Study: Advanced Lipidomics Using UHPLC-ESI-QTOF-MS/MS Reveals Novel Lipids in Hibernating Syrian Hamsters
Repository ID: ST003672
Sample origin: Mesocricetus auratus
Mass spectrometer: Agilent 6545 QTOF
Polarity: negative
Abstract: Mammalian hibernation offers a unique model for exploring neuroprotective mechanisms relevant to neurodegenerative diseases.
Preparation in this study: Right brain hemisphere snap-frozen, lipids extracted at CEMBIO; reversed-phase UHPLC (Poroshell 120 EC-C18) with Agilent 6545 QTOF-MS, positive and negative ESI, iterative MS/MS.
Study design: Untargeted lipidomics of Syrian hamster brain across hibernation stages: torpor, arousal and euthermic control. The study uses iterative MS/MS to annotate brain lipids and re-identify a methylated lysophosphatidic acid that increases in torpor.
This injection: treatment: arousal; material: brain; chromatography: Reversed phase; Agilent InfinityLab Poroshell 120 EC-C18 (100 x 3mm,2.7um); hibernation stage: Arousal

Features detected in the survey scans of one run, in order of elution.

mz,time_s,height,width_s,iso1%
946.533,608,1.1e3,16,52
1038.541,608,8.4e2,13,73
776.551,608,7.2e2,16,-
726.317,609,1.2e3,13,-
277.183,609,4.9e3,20,-
971.629,609,3.0e3,10,-
748.299,609,1.1e3,15,-
852.525,609,1.0e3,12,-
808.320,609,8.2e2,14,-
906.500,609,7.7e2,12,-
774.543,610,3.2e3,13,-
870.523,610,1.1e3,12,-
666.296,610,1.9e3,14,-
912.498,610,1.1e3,14,53
904.618,611,2.2e3,12,57
996.617,611,8.2e2,13,49
970.625,611,5.5e3,11,-
775.547,611,1.7e3,15,-
860.553,611,9.2e2,9,-
851.577,611,8.9e2,7,-
775.610,611,7.3e2,17,-
1052.628,612,1.4e3,11,-
764.580,612,4.2e3,9,-
842.596,612,2.7e3,8,-
399.269,612,2.1e3,246,-
749.555,612,1.8e3,9,-
794.612,612,1.6e3,8,43
856.545,612,7.6e2,10,-
728.603,613,3.2e3,11,-
395.313,613,2.4e3,48,-
972.630,613,1.4e3,9,41
636.550,613,7.5e2,7,-
813.622,613,1.3e3,8,-
1053.631,613,9.3e2,11,-
765.583,614,2.1e3,8,-
843.600,614,1.6e3,8,-
729.607,614,1.6e3,9,-
176.948,614,1.0e3,63,-
870.623,615,2.0e3,14,56
624.556,615,2.1e3,17,37
832.546,615,1.7e3,15,52
580.530,616,9.1e2,6,-
643.525,616,9.3e2,5,39
794.559,617,8.8e2,18,-
914.547,617,8.0e2,18,-
627.530,618,8.5e2,10,-
101.966,618,2.2e3,73,-
803.628,618,1.2e3,12,55
695.545,619,1.6e3,36,50
792.554,620,5.4e3,16,54
158.938,620,9.0e2,39,-
776.579,621,1.4e3,12,51
806.591,621,1.9e3,13,46
551.013,621,8.2e2,12,-
492.969,623,7.8e2,35,-
102.931,623,8.1e2,20,-
956.558,623,7.4e2,7,-
675.021,624,1.1e3,31,-
149.978,625,2.1e3,56,-
228.938,625,1.6e3,31,-
782.614,625,8.0e2,10,-
941.003,627,4.5e3,99,-
167.975,627,1.3e3,43,-
116.972,627,1.2e3,33,-
169.984,627,9.0e2,5,-
160.934,627,8.4e2,22,-
352.998,628,1.0e3,34,-
168.972,629,4.1e3,79,-
387.025,629,3.3e3,60,-
306.995,629,8.4e2,14,-
147.004,629,1.8e3,41,-
119.923,630,2.1e3,70,-
439.320,630,9.2e2,35,-
409.404,630,3.1e3,42,-
469.026,631,2.2e3,42,24
1044.623,631,8.6e2,10,59
347.010,631,2.9e3,58,12
429.013,632,1.5e3,41,-
170.832,632,1.0e3,25,-
808.627,632,7.7e2,10,-
765.528,632,1.3e3,10,-
988.634,632,9.8e2,10,-
148.982,632,7.3e2,4,-
178.944,633,7.6e2,25,-
962.620,633,2.3e3,11,64
168.835,633,7.9e2,27,-
799.011,633,7.7e2,28,-
282.954,633,7.6e2,10,-
883.623,634,1.8e3,11,-
143.991,634,1.7e3,27,-
134.894,635,7.4e2,23,-
593.019,635,1.8e3,41,-
410.407,635,1.2e3,28,-
123.968,635,1.0e3,33,-
345.014,635,1.0e3,30,-
511.016,636,2.6e3,43,-
172.830,636,1.0e3,24,-
146.967,636,1.7e3,31,-
427.017,636,1.1e3,30,-
800.624,637,1.4e3,10,47
551.012,637,1.0e3,23,-
183.004,638,1.1e3,45,-
639.531,638,1.1e3,12,-
769.557,638,1.0e3,19,-
182.970,638,1.1e3,40,-
1006.008,639,1.3e3,49,-
803.598,639,1.0e3,12,-
156.942,640,1.0e3,57,-
802.595,640,1.3e3,14,-
636.556,641,3.3e3,11,49
834.612,641,8.2e2,14,-
441.032,641,7.5e2,36,-
914.611,642,1.3e3,16,63
265.007,642,8.6e2,21,-
832.606,643,4.9e3,14,49
778.594,643,2.1e3,12,-
889.625,643,1.4e3,11,-
915.552,643,1.6e3,10,34
832.546,644,5.5e3,11,-
180.939,644,8.7e2,30,-
1078.554,644,8.3e2,13,-
818.570,644,1.3e3,5,-
996.551,644,1.3e3,14,59
914.548,645,2.5e3,12,-
674.512,645,1.3e3,11,-
891.595,645,1.1e3,13,-
833.549,645,3.2e3,11,32
779.598,645,1.1e3,12,-
675.517,646,7.5e2,10,-
789.549,647,7.3e2,22,-
816.591,648,5.1e3,15,-
116.928,649,2.2e3,76,-
237.081,649,7.8e2,38,-
859.530,650,1.2e3,7,-
791.543,651,2.2e3,14,-
896.537,651,9.0e2,10,-
818.564,652,3.4e3,13,47
1020.552,652,2.8e3,10,62
499.451,652,1.7e3,10,43
715.972,652,1.6e3,95,-
869.559,652,1.6e3,12,56
710.323,652,1.0e3,10,-
792.325,652,8.3e2,12,-
650.301,652,1.9e3,10,36
817.595,652,1.7e3,15,-
732.304,652,1.2e3,11,-
832.502,652,7.8e2,10,55
1102.555,653,1.8e3,9,63
628.320,653,1.0e3,10,-
568.298,653,1.2e3,11,-
1184.555,653,7.5e2,14,65
814.307,654,7.2e2,12,-
882.541,654,1.8e3,11,49
978.540,654,7.8e2,13,60
918.633,655,1.6e3,11,59
895.624,655,1.2e3,11,36
974.621,655,8.7e2,12,-
185.118,655,7.3e2,20,-
878.527,655,7.2e2,11,67
942.005,655,8.8e2,75,-
121.029,656,1.2e3,43,-
893.629,657,5.5e3,19,56
870.622,657,1.5e3,14,-
976.624,657,7.4e2,9,-
804.555,657,9.0e2,11,60
828.611,660,1.4e3,16,-
517.297,661,1.4e3,25,54
884.557,662,1.6e3,11,52
829.613,662,9.6e2,14,-
659.504,662,9.4e2,9,-
966.559,662,8.2e2,9,-
165.040,662,7.6e2,10,-
940.564,662,5.2e3,13,59
223.025,663,2.5e3,12,-
800.559,663,1.8e3,10,57
867.621,663,1.2e3,8,-
675.475,663,9.6e2,9,47
860.565,663,2.1e3,12,-
1104.570,663,1.6e3,11,-
313.077,663,1.1e3,8,-
946.626,663,7.9e2,8,58
805.615,664,5.4e3,14,-
906.633,664,1.3e3,18,76
1022.567,664,2.5e3,12,-
997.012,664,1.4e3,141,-
1028.540,664,1.1e3,10,-
730.538,664,9.7e2,9,-
1050.619,664,7.9e2,14,-
972.641,665,2.4e3,9,-
861.543,665,1.0e3,15,-
946.536,665,1.9e3,11,-
942.569,665,1.0e3,13,-
1105.573,665,9.8e2,12,-
1054.643,665,7.5e2,8,-
864.534,666,3.9e3,10,54
968.617,666,1.5e3,14,57
102.974,666,8.2e2,14,-
1023.570,666,1.6e3,12,-
973.645,666,1.4e3,9,42
834.520,666,9.0e2,12,-
